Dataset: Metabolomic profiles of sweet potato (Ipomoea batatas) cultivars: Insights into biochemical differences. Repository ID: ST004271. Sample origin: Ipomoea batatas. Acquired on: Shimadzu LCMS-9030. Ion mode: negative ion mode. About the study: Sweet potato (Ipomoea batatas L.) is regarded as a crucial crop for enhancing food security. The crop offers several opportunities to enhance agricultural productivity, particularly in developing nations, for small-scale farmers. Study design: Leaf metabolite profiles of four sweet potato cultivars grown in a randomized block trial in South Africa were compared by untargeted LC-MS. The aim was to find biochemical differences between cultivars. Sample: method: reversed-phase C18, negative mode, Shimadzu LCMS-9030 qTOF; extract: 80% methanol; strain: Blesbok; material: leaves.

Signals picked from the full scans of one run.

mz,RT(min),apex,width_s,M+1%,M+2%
556.5920,3.21,8.3e2,10,-,-
354.4110,3.22,1.9e3,10,-,-
353.3628,3.22,1.8e3,4,-,-
708.4060,3.22,1.7e3,2,-,-
193.0603,3.22,1.1e3,22,-,-
729.3280,3.22,2.0e3,2,-,-
707.5783,3.22,1.5e3,1,-,-
353.4982,3.22,1.0e3,2,-,-
355.1798,3.22,9.6e2,10,-,-
191.1481,3.22,9.2e2,3,-,-
708.8016,3.22,2.4e3,1,-,-
707.4666,3.22,2.1e3,4,-,-
354.3446,3.22,1.5e3,18,-,-
354.6336,3.22,8.5e2,17,-,-
729.3611,3.22,8.1e2,2,-,-
353.5993,3.23,2.1e3,3,-,-
353.9677,3.23,1.3e3,10,-,-
710.1414,3.23,1.0e3,3,-,-
709.5598,3.23,8.4e2,2,131,-
354.0110,3.23,8.4e2,2,-,-
749.1560,3.23,3.2e3,21,45,-
658.1573,3.23,2.2e3,12,50,22
708.9509,3.23,1.9e3,2,-,-
707.6673,3.23,1.4e3,2,-,-
708.6769,3.23,1.3e3,2,-,-
709.0904,3.23,1.2e3,1,-,-
708.0206,3.23,2.4e3,3,-,-
354.1866,3.23,1.5e3,5,-,-
707.6110,3.23,1.4e3,6,-,-
707.6896,3.23,1.1e3,2,-,-
353.2777,3.23,1.0e3,5,-,-
354.8399,3.23,8.3e2,20,-,-
729.3388,3.24,1.7e3,3,-,-
708.5509,3.24,1.6e3,5,-,-
708.5979,3.24,1.3e3,1,-,-
354.5406,3.24,9.2e2,19,-,-
706.1738,3.24,2.1e3,12,-,-
707.7495,3.24,1.9e3,3,-,-
707.9832,3.24,1.5e3,2,-,-
707.8003,3.24,1.2e3,1,141,-
707.4919,3.24,1.1e3,4,-,-
709.1238,3.25,1.8e3,8,-,-
354.6079,3.25,1.1e3,4,-,-
452.0055,3.26,1.6e3,17,-,-
355.2299,3.26,1.2e3,11,-,-
453.0128,3.26,1.3e3,20,-,-
707.8781,3.26,1.7e3,3,101,-
353.7693,3.26,9.4e2,1,-,-
673.1728,3.26,8.3e2,14,-,-
708.5824,3.27,1.4e3,2,-,-
353.6959,3.27,9.6e2,3,-,-
707.5073,3.28,1.4e3,2,-,-
707.4410,3.28,8.3e2,2,-,-
709.0823,3.28,8.5e2,2,-,-
708.3309,3.29,1.9e3,3,-,-
353.6517,3.29,1.0e3,3,-,-
422.0792,3.30,2.9e3,12,-,-
709.3440,3.30,9.4e2,2,-,-
376.0738,3.31,2.2e3,10,-,-
443.0582,3.31,2.1e3,8,30,-
407.0073,3.31,1.1e3,10,-,-
353.5170,3.31,1.4e3,2,-,-
437.0434,3.31,1.2e3,9,-,-
353.4286,3.31,9.6e2,1,-,-
411.0470,3.32,2.8e3,11,22,-
353.3337,3.32,1.2e3,1,86,-
353.4345,3.32,1.2e3,4,-,-
728.1570,3.32,2.4e3,6,-,-
416.0840,3.32,1.2e3,19,-,-
353.2213,3.33,3.3e3,13,-,-
353.3013,3.33,1.5e3,1,-,-
367.1039,3.33,1.8e3,7,-,-
413.0447,3.33,1.2e3,9,-,-
721.2008,3.33,9.8e2,3,-,-
449.0852,3.33,8.2e2,10,-,-
353.3139,3.34,9.4e2,3,-,-
665.1727,3.34,9.3e2,5,-,-
423.0810,3.34,8.5e2,10,-,-
391.0442,3.35,1.3e3,9,-,-
467.1240,3.36,1.0e3,9,-,-
332.1254,3.36,1.1e3,7,-,-
353.3807,3.36,9.6e2,2,-,-
492.1518,3.38,2.3e3,4,31,-
511.1466,3.39,1.5e3,5,-,-
547.1104,3.39,8.7e2,6,-,-
411.1280,3.40,1.6e3,4,-,-
509.1310,3.40,1.4e3,5,-,-
813.2477,3.40,1.7e3,4,46,-
604.1683,3.40,1.6e3,5,43,-
329.0907,3.40,1.1e3,5,-,-
157.0505,3.41,8.4e2,5,-,-
511.1816,3.41,1.6e3,4,-,-
717.1657,3.41,9.3e2,4,-,-
695.1844,3.41,2.0e3,5,-,-
206.0822,3.42,2.6e3,5,-,-
342.0918,3.42,2.2e3,4,-,-
478.1572,3.42,2.1e3,5,34,-
431.2153,3.42,8.3e2,3,-,-
515.1410,3.42,1.2e3,3,-,-
409.0762,3.43,1.6e3,5,-,-
346.1147,3.43,1.2e3,4,-,-
545.1503,3.43,1.8e3,3,-,-
461.1567,3.43,1.2e3,7,-,-
409.1721,3.43,1.0e3,4,-,-
300.1085,3.44,1.4e3,2,-,-
683.1665,3.44,9.4e2,3,-,-
705.1005,3.44,9.4e2,6,-,-
387.1145,3.44,9.2e2,3,-,-
357.0617,3.44,1.2e3,4,-,-
357.1195,3.45,1.4e3,6,-,-
337.0934,3.45,1.1e3,4,-,-
769.2075,3.45,8.6e2,3,-,-
737.1960,3.45,1.7e3,4,-,-
391.0644,3.45,1.2e3,4,-,-
713.1730,3.45,8.9e2,5,-,-
711.1585,3.45,1.5e3,4,38,-
413.1667,3.45,1.0e3,8,-,-
473.1309,3.45,9.3e2,5,-,-
545.1328,3.45,8.8e2,1,-,-
439.0885,3.45,8.6e2,3,-,-
383.0987,3.46,1.5e3,8,-,-
399.0389,3.46,1.2e3,4,-,-
289.0717,3.46,1.2e3,3,-,-
403.0676,3.46,9.6e2,4,-,-
465.0174,3.46,2.5e3,6,-,-
207.0509,3.46,1.0e3,4,-,-
487.1275,3.46,8.9e2,4,-,-
467.1244,3.46,1.3e3,5,-,-
501.1317,3.46,1.0e3,3,-,-
371.0966,3.47,1.1e3,3,-,-
738.1993,3.47,8.8e2,2,-,-
499.1104,3.47,1.5e3,4,-,-
752.2427,3.47,1.1e3,4,56,-
650.1521,3.47,8.4e2,2,-,-
305.1939,3.48,2.7e3,1,-,-
328.0554,3.48,1.1e3,6,-,-
549.1262,3.48,1.1e3,6,-,-
662.1308,3.48,8.4e2,6,-,-
447.1881,3.48,1.7e3,4,-,-
555.1121,3.48,1.6e3,3,-,-
305.3219,3.49,1.2e3,4,-,-
826.2180,3.49,1.0e3,2,-,-
395.0408,3.49,9.5e2,3,-,-
363.0758,3.49,2.0e3,5,-,-
636.1382,3.49,8.7e2,4,-,-
393.1771,3.49,1.2e3,5,-,-
441.1621,3.50,1.6e3,7,-,-
861.1899,3.50,1.4e3,4,-,-
626.1460,3.50,9.3e2,8,-,-
635.1310,3.50,2.6e3,4,-,-
924.2316,3.50,1.8e3,3,-,-
306.1758,3.50,1.5e3,6,-,-
596.2920,3.50,1.4e3,2,-,-
909.2279,3.50,9.0e2,3,-,-
306.3436,3.50,8.7e2,5,-,-
515.1217,3.50,2.0e3,6,-,-
765.2298,3.50,1.9e3,5,44,-
306.1983,3.50,1.5e3,5,-,-
903.2490,3.50,1.5e3,3,45,-
655.1136,3.50,1.2e3,4,-,-
821.1984,3.50,1.0e3,3,67,-
306.3677,3.50,9.0e2,5,-,-
225.1135,3.50,8.7e2,4,-,-
306.2387,3.50,8.6e2,4,-,-
683.1503,3.51,1.4e3,4,-,-
305.7204,3.51,1.0e3,3,-,-
191.0116,3.51,3.3e3,1,-,-
841.2107,3.51,1.9e3,4,-,-
305.4147,3.51,1.4e3,2,-,-
305.4392,3.51,1.4e3,3,-,-
305.6042,3.51,1.0e3,3,-,-
306.2994,3.51,1.0e3,4,-,-
971.2465,3.52,2.4e3,4,-,-
625.1420,3.52,2.3e3,7,-,-
305.2946,3.52,1.5e3,4,-,-
305.6396,3.52,1.4e3,3,-,-
305.7447,3.52,9.8e2,2,-,-
306.3201,3.52,9.6e2,5,34,-
675.0898,3.52,9.3e2,3,-,-
225.0611,3.52,9.2e2,7,-,-
353.2868,3.52,8.8e2,1,-,-
712.0781,3.52,8.6e2,3,-,-
353.5948,3.52,8.2e2,2,-,-
902.2499,3.52,3.2e3,3,-,-
306.2582,3.52,1.2e3,5,34,-
305.5414,3.52,1.2e3,4,-,-
897.1409,3.52,1.1e3,3,-,-
305.8882,3.52,1.0e3,1,-,-
306.3962,3.52,1.0e3,4,-,-
649.0988,3.52,8.9e2,3,-,-
733.1576,3.52,8.4e2,2,-,-
305.5249,3.52,1.3e3,2,-,-
658.1571,3.52,1.2e3,5,-,-
305.3748,3.52,1.1e3,5,-,-
697.1197,3.52,1.1e3,4,-,-
306.1551,3.52,1.0e3,5,-,-
305.8460,3.52,1.0e3,3,-,-
451.0611,3.53,2.6e3,5,23,-
931.2211,3.53,1.8e3,4,54,-
972.2489,3.53,1.4e3,4,56,-
